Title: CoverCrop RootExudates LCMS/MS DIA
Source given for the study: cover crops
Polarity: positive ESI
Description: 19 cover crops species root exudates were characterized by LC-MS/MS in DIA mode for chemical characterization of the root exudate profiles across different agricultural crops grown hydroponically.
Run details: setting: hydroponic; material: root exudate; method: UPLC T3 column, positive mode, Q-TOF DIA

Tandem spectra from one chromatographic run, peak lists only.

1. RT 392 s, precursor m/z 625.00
{"mass": [84.9600, 91.0548, 105.0340, 114.0919, 149.0237, 201.0475, 207.0653, 222.1268, 224.1441, 229.0475, 236.1440, 240.1748, 252.1751, 254.1909, 256.2055, 258.2223, 265.1076, 266.1910, 268.2071, 270.2221, 272.2372, 279.0934, 280.2066, 281.2099, 282.2196, 284.2375, 313.1051, 329.1360, 373.2196, 453.1156, 461.1417, 462.1450, 541.1687, 565.3564, 571.1792, 572.1831], "i": [10, 7, 8, 9, 23, 8, 26, 5, 7, 7, 13, 6, 14, 21, 9, 24, 38, 23, 18, 29, 11, 8, 100, 22, 10, 7, 17, 20, 9, 8, 69, 13, 9, 6, 24, 6]}

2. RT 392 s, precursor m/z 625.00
{"mass": [84.9603, 114.0920, 135.0818, 149.0238, 201.0473, 207.0657, 224.1435, 229.0480, 236.1440, 252.1751, 254.1914, 256.2056, 258.2222, 265.1077, 266.1116, 266.1917, 267.1535, 268.2063, 270.2217, 272.2384, 278.1929, 279.0938, 280.2067, 281.2098, 282.2208, 284.2365, 313.1057, 329.1368, 366.2579, 373.2200, 453.1168, 461.1422, 462.1461, 541.1694, 565.3571, 571.1795], "i": [10, 10, 6, 27, 7, 32, 7, 8, 12, 18, 22, 9, 22, 52, 7, 22, 9, 17, 28, 13, 7, 9, 100, 20, 10, 7, 10, 8, 13, 13, 11, 99, 21, 6, 7, 20]}

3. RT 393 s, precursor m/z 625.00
{"mass": [84.9600, 114.0921, 135.0810, 149.0237, 189.0555, 201.0470, 207.0656, 229.0481, 236.1439, 240.1747, 252.1752, 254.1907, 256.2059, 258.2217, 265.1077, 266.1114, 266.1917, 267.1529, 268.2066, 270.2218, 272.2379, 278.1909, 279.0943, 280.2064, 281.2096, 282.2216, 284.1805, 284.2359, 366.2576, 367.2607, 373.2189, 453.1164, 461.1421, 462.1456, 565.3550, 571.1787], "i": [9, 7, 6, 22, 5, 6, 29, 7, 7, 5, 15, 17, 7, 15, 48, 7, 18, 15, 16, 22, 10, 6, 7, 56, 12, 8, 5, 5, 25, 5, 12, 7, 100, 20, 6, 9]}

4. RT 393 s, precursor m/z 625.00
{"mass": [84.9602, 114.0917, 135.0806, 149.0235, 189.0550, 201.0471, 207.0656, 229.0480, 236.1437, 248.1442, 252.1750, 254.1909, 256.2053, 258.2218, 265.1077, 266.1109, 266.1912, 267.1530, 268.2065, 270.2220, 272.2376, 279.0935, 280.2064, 281.2096, 282.2215, 284.1799, 284.2363, 317.2211, 326.1736, 366.2577, 367.2608, 373.2193, 461.1422, 462.1455, 469.2505, 565.3560], "i": [8, 7, 9, 20, 5, 6, 28, 6, 6, 5, 14, 16, 5, 15, 49, 7, 19, 19, 17, 20, 10, 6, 35, 7, 7, 7, 5, 5, 6, 34, 8, 16, 100, 21, 5, 6]}

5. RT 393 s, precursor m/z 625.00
{"mass": [84.9601, 114.0915, 135.0805, 149.0236, 196.1324, 201.0469, 207.0656, 229.0479, 236.1441, 248.1438, 252.1749, 254.1907, 256.2059, 258.2223, 265.1074, 266.1115, 266.1911, 267.1530, 268.2062, 270.2220, 272.2375, 279.0937, 280.2062, 282.2213, 284.1788, 284.2374, 317.2206, 326.1729, 366.2574, 367.2601, 373.2195, 461.1419, 462.1458, 541.1690, 565.3557, 569.1274], "i": [8, 8, 12, 21, 5, 8, 29, 5, 5, 7, 13, 17, 5, 15, 51, 7, 24, 20, 23, 23, 11, 8, 23, 7, 7, 7, 11, 8, 35, 7, 22, 100, 21, 6, 7, 5]}

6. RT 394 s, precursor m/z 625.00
{"mass": [84.9602, 114.0555, 114.0915, 135.0806, 149.0234, 189.0553, 196.1334, 201.0475, 207.0656, 248.1435, 252.1749, 254.1912, 256.2068, 258.2220, 265.1078, 266.1115, 266.1912, 267.1533, 267.1932, 268.2057, 270.2221, 272.2371, 279.0947, 280.2057, 282.2217, 284.1802, 284.2375, 317.2201, 326.1730, 366.2581, 373.2197, 461.1422, 462.1456, 541.1678, 565.3553, 569.1268], "i": [11, 7, 10, 18, 24, 6, 9, 8, 33, 9, 12, 19, 7, 18, 50, 7, 29, 16, 6, 27, 25, 15, 10, 17, 9, 6, 9, 20, 11, 30, 32, 100, 20, 7, 9, 11]}

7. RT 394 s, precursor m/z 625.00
{"mass": [84.9602, 114.0552, 114.0915, 135.0807, 149.0235, 172.1698, 196.1336, 201.0469, 207.0657, 229.0478, 248.1441, 252.1745, 254.1907, 256.2056, 258.2217, 265.1073, 266.1116, 266.1906, 267.1526, 267.1942, 268.2058, 270.2215, 272.2372, 279.0933, 280.2058, 282.2212, 284.2369, 317.2200, 326.1729, 366.2571, 369.1677, 373.2191, 461.1419, 462.1446, 565.3557, 569.1266], "i": [12, 8, 12, 20, 28, 17, 10, 10, 38, 8, 10, 14, 22, 7, 20, 54, 8, 36, 9, 7, 31, 27, 18, 11, 15, 12, 11, 22, 13, 17, 8, 39, 100, 20, 9, 17]}

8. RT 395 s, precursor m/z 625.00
{"mass": [84.9597, 114.0917, 135.0806, 149.0237, 172.1700, 189.0559, 196.1331, 201.0472, 207.0656, 229.0481, 248.1437, 252.1749, 254.1908, 258.2220, 265.1073, 266.1111, 266.1913, 267.1942, 268.2071, 270.2218, 272.2372, 279.0935, 280.2064, 282.2215, 283.2259, 284.2366, 317.2203, 326.1722, 366.2569, 369.1675, 373.2195, 374.2229, 461.1416, 462.1453, 565.3544, 569.1270], "i": [11, 11, 15, 28, 28, 7, 8, 9, 38, 7, 7, 11, 20, 17, 54, 8, 34, 7, 25, 27, 16, 11, 15, 23, 6, 12, 14, 9, 6, 8, 43, 7, 100, 22, 8, 17]}

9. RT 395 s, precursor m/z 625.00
{"mass": [84.9601, 95.0863, 114.0916, 135.0810, 149.0237, 172.1694, 189.0550, 201.0470, 207.0657, 229.0485, 252.1743, 254.1915, 256.2053, 258.2219, 265.1073, 266.1111, 266.1911, 267.1938, 268.2056, 270.2214, 272.2368, 279.0935, 280.2053, 282.2219, 283.2250, 284.2368, 317.2199, 373.2197, 374.2238, 416.3155, 453.1160, 461.1415, 462.1451, 565.3548, 569.1271, 608.2831], "i": [9, 5, 10, 8, 24, 28, 7, 7, 35, 6, 10, 19, 5, 14, 52, 8, 28, 5, 16, 22, 13, 7, 11, 46, 10, 11, 6, 39, 7, 8, 6, 100, 22, 5, 10, 12]}

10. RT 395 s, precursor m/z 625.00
{"mass": [84.9599, 114.0914, 135.0811, 149.0234, 172.1696, 189.0557, 201.0465, 207.0653, 229.0472, 236.1434, 252.1745, 254.1915, 258.2219, 265.1072, 266.1110, 266.1911, 267.1942, 268.2063, 270.2216, 272.2374, 279.0935, 280.2055, 282.2219, 283.2262, 284.2350, 348.2151, 373.2194, 374.2226, 416.3150, 453.1146, 461.1416, 462.1452, 569.1262, 608.2825, 609.2872, 620.4249], "i": [6, 7, 5, 20, 19, 6, 6, 30, 4, 5, 10, 15, 11, 51, 7, 22, 4, 14, 18, 11, 6, 10, 63, 15, 9, 5, 33, 6, 9, 5, 100, 21, 5, 14, 5, 6]}

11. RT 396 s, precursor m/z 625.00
{"mass": [84.9601, 114.0914, 149.0237, 171.1050, 172.1696, 189.0553, 201.0473, 207.0657, 236.1442, 252.1755, 254.1921, 258.2222, 265.1075, 266.1118, 266.1912, 268.2065, 270.2224, 272.2367, 279.0944, 280.2057, 282.2224, 283.2256, 284.2356, 348.2151, 373.2201, 374.2238, 416.3163, 421.1516, 453.1173, 461.1421, 462.1455, 608.2834, 609.2877, 620.4255], "i": [7, 6, 19, 5, 9, 6, 5, 27, 8, 14, 13, 9, 51, 7, 20, 13, 16, 10, 6, 9, 73, 16, 8, 4, 34, 6, 8, 4, 5, 100, 21, 13, 4, 6]}

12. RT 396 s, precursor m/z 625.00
{"mass": [84.9600, 114.0915, 149.0235, 171.1057, 172.1697, 189.0554, 200.2018, 201.0467, 207.0657, 236.1438, 237.1476, 252.1753, 253.1790, 254.1921, 258.2222, 265.1075, 266.1116, 266.1915, 268.2064, 270.2216, 272.2375, 279.0947, 280.2054, 282.2221, 283.2259, 284.2356, 348.2150, 373.2199, 374.2233, 416.3156, 421.1515, 453.1156, 461.1419, 462.1452, 608.2833, 620.4247], "i": [7, 7, 19, 5, 5, 6, 6, 6, 28, 15, 4, 25, 5, 13, 9, 53, 7, 20, 15, 17, 12, 6, 10, 69, 16, 9, 4, 36, 6, 5, 5, 5, 100, 20, 9, 5]}

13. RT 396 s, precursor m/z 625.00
{"mass": [84.9601, 114.0914, 135.0809, 149.0234, 189.0551, 194.0964, 200.2015, 201.0469, 207.0654, 221.1203, 229.0480, 236.1437, 237.1482, 252.1752, 253.1789, 254.1909, 256.2058, 258.2216, 265.1075, 266.1108, 266.1912, 267.1936, 268.2062, 270.2217, 272.2376, 279.0935, 280.2063, 282.2221, 283.2258, 284.2358, 373.2199, 374.2233, 453.1161, 461.1418, 462.1457, 608.2837], "i": [8, 9, 6, 22, 6, 5, 10, 7, 31, 6, 5, 31, 8, 38, 8, 14, 5, 12, 56, 8, 24, 5, 19, 19, 17, 7, 11, 59, 12, 10, 43, 8, 6, 100, 22, 6]}

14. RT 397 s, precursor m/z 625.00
{"mass": [84.9600, 114.0921, 135.0805, 149.0235, 189.0556, 194.0968, 200.2013, 201.0475, 207.0654, 221.1196, 236.1438, 237.1474, 252.1749, 253.1792, 254.1912, 256.2061, 258.2213, 264.1740, 265.1073, 266.1107, 266.1906, 267.1950, 268.2063, 270.2220, 272.2374, 279.0937, 280.2057, 282.2220, 283.2266, 284.2368, 357.1789, 373.2198, 374.2226, 453.1152, 461.1418, 462.1453], "i": [11, 11, 8, 23, 6, 8, 11, 8, 33, 10, 53, 11, 55, 11, 18, 8, 15, 6, 53, 7, 32, 6, 24, 25, 25, 9, 14, 42, 9, 13, 5, 51, 9, 6, 100, 20]}

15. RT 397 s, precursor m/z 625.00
{"mass": [84.9601, 114.0915, 135.0806, 149.0235, 194.0964, 200.2007, 201.0471, 207.0653, 221.1197, 229.0489, 236.1436, 237.1477, 252.1747, 253.1790, 254.1906, 256.2056, 258.2217, 264.1747, 265.1075, 266.1102, 266.1912, 267.1937, 268.2058, 270.2213, 272.2372, 279.0948, 280.2068, 282.2217, 284.2370, 373.2195, 374.2233, 447.2929, 453.1166, 461.1415, 462.1456, 491.2628], "i": [16, 15, 11, 28, 8, 10, 12, 36, 14, 8, 78, 16, 61, 12, 26, 9, 20, 9, 53, 8, 53, 11, 29, 34, 34, 15, 19, 34, 19, 67, 11, 8, 7, 100, 20, 9]}

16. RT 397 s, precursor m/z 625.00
{"mass": [84.9597, 114.0920, 135.0810, 149.0235, 201.0471, 207.0657, 221.1204, 236.1438, 237.1473, 252.1750, 253.1783, 254.1906, 256.2065, 258.2222, 264.1758, 265.1074, 266.1909, 267.1938, 268.2059, 270.2214, 272.2372, 278.1906, 279.0947, 280.2065, 282.2216, 284.2373, 373.2194, 374.2222, 425.1599, 447.2931, 461.1421, 462.1455, 483.1261, 491.2643, 535.2161, 620.4250], "i": [19, 20, 13, 31, 18, 38, 17, 82, 18, 59, 11, 36, 12, 27, 15, 55, 82, 16, 38, 47, 44, 12, 18, 25, 27, 24, 75, 12, 11, 14, 100, 20, 10, 13, 13, 12]}

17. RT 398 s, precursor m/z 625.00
{"mass": [84.9602, 114.0919, 135.0813, 149.0234, 201.0466, 207.0655, 221.1204, 229.0479, 236.1433, 237.1481, 252.1753, 254.1901, 256.2070, 258.2213, 264.1751, 265.1076, 266.1912, 267.1948, 268.2062, 270.2214, 272.2377, 278.1909, 279.0949, 280.2054, 282.2218, 284.2368, 373.2195, 374.2234, 425.1588, 447.2928, 461.1418, 462.1460, 535.2144, 609.3818, 610.9338, 620.4239], "i": [23, 19, 14, 29, 17, 38, 13, 10, 64, 16, 45, 36, 15, 28, 13, 49, 100, 20, 41, 50, 43, 12, 19, 24, 22, 24, 61, 11, 10, 18, 90, 18, 9, 9, 9, 20]}

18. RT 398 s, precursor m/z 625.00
{"mass": [84.9600, 91.0542, 105.0340, 114.0919, 135.0813, 149.0234, 201.0471, 207.0653, 221.1204, 236.1435, 237.1470, 238.1582, 252.1747, 253.1792, 254.1899, 256.2060, 258.2224, 264.1748, 265.1077, 266.1915, 267.1940, 268.2062, 270.2220, 272.2372, 278.1897, 279.0944, 280.2057, 282.2215, 284.2370, 329.1367, 373.2198, 447.2924, 461.1421, 462.1455, 609.3840, 620.4248], "i": [20, 10, 11, 19, 11, 28, 16, 35, 11, 43, 10, 10, 41, 9, 35, 13, 26, 10, 52, 100, 19, 46, 47, 40, 11, 20, 25, 22, 27, 10, 49, 24, 92, 18, 9, 23]}

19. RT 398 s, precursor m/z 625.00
{"mass": [84.9598, 105.0343, 114.0916, 122.0607, 135.0811, 149.0237, 201.0471, 207.0655, 236.1443, 238.1591, 252.1750, 253.1785, 254.1897, 256.2059, 258.2219, 264.1753, 265.1074, 266.1913, 267.1933, 268.2063, 269.2100, 270.2217, 272.2375, 278.1924, 279.0938, 280.2064, 282.2221, 284.2366, 329.1365, 373.2195, 447.1685, 447.2915, 461.1422, 462.1451, 609.3813, 620.4261], "i": [19, 16, 17, 17, 10, 26, 19, 36, 28, 9, 36, 9, 29, 11, 23, 9, 55, 84, 16, 49, 10, 39, 35, 10, 21, 22, 17, 27, 18, 35, 13, 26, 100, 20, 10, 16]}

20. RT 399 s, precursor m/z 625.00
{"mass": [79.0549, 84.9604, 105.0340, 114.0915, 122.0607, 149.0234, 159.0802, 201.0474, 207.0655, 236.1440, 238.1592, 252.1753, 254.1911, 256.2068, 258.2221, 264.1757, 265.1081, 266.1916, 267.1942, 268.2067, 270.2219, 272.2375, 278.1909, 279.0942, 280.2062, 282.2221, 284.2365, 329.1374, 373.2188, 403.1003, 447.1707, 447.2925, 461.1425, 462.1468, 507.3393, 609.3816], "i": [11, 19, 19, 14, 22, 27, 9, 15, 33, 20, 9, 33, 26, 11, 19, 9, 55, 63, 13, 50, 37, 33, 9, 17, 20, 15, 27, 23, 21, 9, 13, 29, 100, 20, 9, 11]}

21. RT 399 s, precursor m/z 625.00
{"mass": [79.0545, 84.9598, 105.0333, 114.0916, 122.0606, 149.0235, 201.0471, 207.0658, 236.1440, 248.1441, 252.1749, 254.1911, 256.2060, 258.2216, 264.1749, 265.1078, 266.1914, 267.1927, 268.2065, 269.2101, 270.2220, 272.2371, 279.0941, 280.2060, 282.2218, 284.2371, 303.1681, 329.1360, 369.1669, 373.2203, 447.1702, 447.2919, 461.1419, 462.1451, 507.3412, 609.3815], "i": [10, 19, 20, 17, 23, 28, 15, 34, 15, 9, 26, 25, 11, 20, 9, 55, 59, 12, 50, 10, 37, 34, 17, 20, 17, 27, 23, 25, 10, 15, 11, 33, 100, 20, 9, 11]}

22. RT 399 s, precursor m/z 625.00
{"mass": [77.0390, 79.0549, 84.9598, 105.0341, 114.0917, 122.0604, 149.0238, 201.0470, 207.0660, 236.1430, 248.1443, 252.1753, 254.1909, 256.2061, 258.2223, 264.1745, 265.1078, 266.1912, 267.1937, 268.2064, 269.2097, 270.2216, 272.2376, 279.0950, 280.2061, 282.2217, 284.2368, 303.1679, 329.1371, 369.1679, 373.2178, 447.2925, 448.2967, 461.1420, 462.1466, 609.3813], "i": [11, 12, 24, 24, 18, 26, 31, 19, 40, 14, 11, 24, 30, 13, 24, 12, 56, 61, 13, 58, 11, 43, 49, 17, 24, 19, 35, 56, 25, 14, 11, 52, 11, 100, 20, 15]}

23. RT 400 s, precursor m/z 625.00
{"mass": [84.9600, 91.0546, 105.0341, 114.0914, 122.0610, 149.0234, 201.0476, 207.0655, 236.1436, 248.1443, 252.1756, 254.1913, 256.2054, 258.2221, 264.1760, 265.1072, 266.1911, 267.1922, 268.2064, 269.2106, 270.2218, 272.2374, 279.0937, 280.2058, 282.2218, 284.2369, 303.1680, 304.1722, 329.1361, 369.1678, 417.1606, 447.2921, 448.2956, 461.1416, 462.1448, 609.3806], "i": [24, 11, 17, 19, 24, 27, 19, 33, 16, 13, 20, 41, 14, 21, 14, 49, 65, 13, 65, 12, 51, 58, 22, 28, 20, 41, 100, 16, 17, 23, 11, 78, 15, 81, 15, 19]}

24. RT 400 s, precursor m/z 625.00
{"mass": [84.9600, 114.0921, 122.0609, 135.0805, 149.0239, 201.0483, 207.0656, 236.1431, 240.2326, 248.1428, 252.1754, 254.1913, 256.2061, 258.2219, 264.1768, 265.1074, 266.1915, 267.1932, 268.2063, 269.2099, 270.2219, 272.2375, 273.2408, 279.0939, 280.2065, 282.2218, 284.2375, 303.1679, 304.1715, 369.1682, 447.2928, 448.2961, 461.1425, 513.2764, 557.2203, 609.3810], "i": [22, 17, 11, 13, 22, 18, 28, 13, 11, 11, 18, 47, 15, 22, 13, 31, 57, 11, 55, 10, 45, 56, 11, 18, 26, 22, 38, 100, 16, 20, 96, 18, 47, 10, 21, 15]}

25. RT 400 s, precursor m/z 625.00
{"mass": [84.9600, 114.0919, 135.0813, 149.0245, 201.0472, 207.0659, 236.1422, 240.2329, 248.1443, 252.1747, 254.1908, 255.1944, 256.2061, 258.2220, 264.1746, 265.1070, 266.1909, 267.1940, 268.2067, 270.2215, 272.2377, 273.2411, 279.0939, 280.2060, 282.2221, 284.2375, 303.1673, 304.1720, 369.1671, 447.2927, 448.2958, 461.1423, 513.2764, 557.2212, 558.2247, 609.3824], "i": [19, 16, 13, 14, 16, 18, 11, 12, 12, 13, 42, 8, 14, 16, 10, 22, 45, 10, 44, 39, 58, 9, 17, 23, 29, 31, 71, 11, 12, 100, 22, 21, 11, 32, 8, 13]}

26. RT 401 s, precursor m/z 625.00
{"mass": [84.9602, 114.0912, 135.0816, 149.0232, 201.0470, 207.0663, 236.1435, 240.2330, 248.1433, 250.1588, 252.1746, 254.1910, 256.2065, 258.2218, 265.1078, 266.1911, 267.1942, 268.2064, 270.2220, 272.2375, 273.2413, 279.0934, 280.2061, 282.2216, 283.2250, 284.2369, 303.1670, 367.1297, 447.2927, 448.2957, 461.1425, 513.2786, 557.2202, 558.2258, 604.4160, 609.3810], "i": [17, 12, 12, 10, 14, 13, 7, 9, 18, 7, 11, 31, 10, 14, 14, 33, 7, 33, 30, 45, 8, 14, 19, 42, 9, 25, 39, 8, 100, 18, 8, 8, 35, 8, 7, 8]}

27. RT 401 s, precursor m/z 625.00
{"mass": [84.9602, 114.0914, 135.0810, 149.0237, 201.0464, 207.0663, 236.1428, 240.2330, 248.1434, 249.1463, 250.1589, 252.1747, 254.1907, 256.2069, 258.2227, 265.1080, 266.1905, 267.1934, 268.2065, 270.2220, 272.2371, 273.2417, 279.0942, 280.2059, 282.2220, 283.2259, 284.2374, 303.1654, 340.1906, 375.2141, 447.2928, 448.2963, 557.2209, 558.2241, 604.4174, 609.3825], "i": [14, 10, 10, 7, 11, 10, 7, 6, 26, 6, 7, 10, 25, 9, 12, 10, 28, 6, 27, 24, 36, 7, 11, 19, 55, 12, 24, 19, 6, 6, 100, 21, 30, 7, 7, 6]}

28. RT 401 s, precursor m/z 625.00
{"mass": [84.9601, 91.0548, 114.0915, 135.0814, 149.0237, 201.0473, 207.0660, 222.1285, 236.1438, 248.1438, 249.1473, 250.1585, 252.1749, 254.1906, 256.2070, 258.2221, 265.1088, 266.1913, 267.1935, 268.2068, 270.2223, 272.2375, 273.2412, 278.1924, 279.0941, 280.2072, 282.2219, 283.2262, 284.2370, 303.1644, 340.1883, 447.2934, 448.2964, 557.2208, 604.4179, 609.3821], "i": [13, 5, 8, 7, 6, 10, 9, 5, 5, 31, 7, 7, 9, 19, 7, 11, 9, 23, 5, 22, 20, 29, 5, 5, 9, 16, 54, 10, 20, 9, 6, 100, 20, 16, 6, 4]}

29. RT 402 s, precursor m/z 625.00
{"mass": [84.9601, 91.0545, 114.0916, 135.0810, 149.0237, 201.0474, 207.0651, 236.1439, 248.1436, 249.1473, 250.1598, 252.1746, 254.1910, 256.2059, 258.2228, 265.1074, 266.1909, 267.1934, 268.2061, 270.2212, 272.2375, 278.1907, 279.0937, 280.2066, 282.2218, 283.2261, 284.2372, 303.1631, 340.1884, 447.2927, 448.2965, 557.2203, 604.4175], "i": [11, 5, 8, 6, 6, 8, 7, 5, 26, 7, 6, 7, 17, 6, 8, 7, 20, 4, 16, 17, 25, 4, 8, 13, 39, 9, 19, 4, 7, 100, 21, 7, 5]}

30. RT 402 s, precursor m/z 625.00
{"mass": [84.9602, 114.0916, 135.0806, 149.0241, 201.0468, 207.0662, 236.1450, 248.1437, 249.1472, 250.1590, 252.1750, 254.1921, 256.2062, 258.2227, 265.1072, 266.1907, 268.2068, 270.2223, 272.2376, 278.1904, 279.0939, 280.2070, 282.2218, 283.2261, 284.2372, 340.1888, 447.2933, 448.2967], "i": [10, 6, 4, 5, 7, 8, 5, 21, 5, 5, 7, 16, 5, 7, 6, 19, 14, 13, 24, 4, 9, 10, 24, 5, 17, 7, 100, 21]}
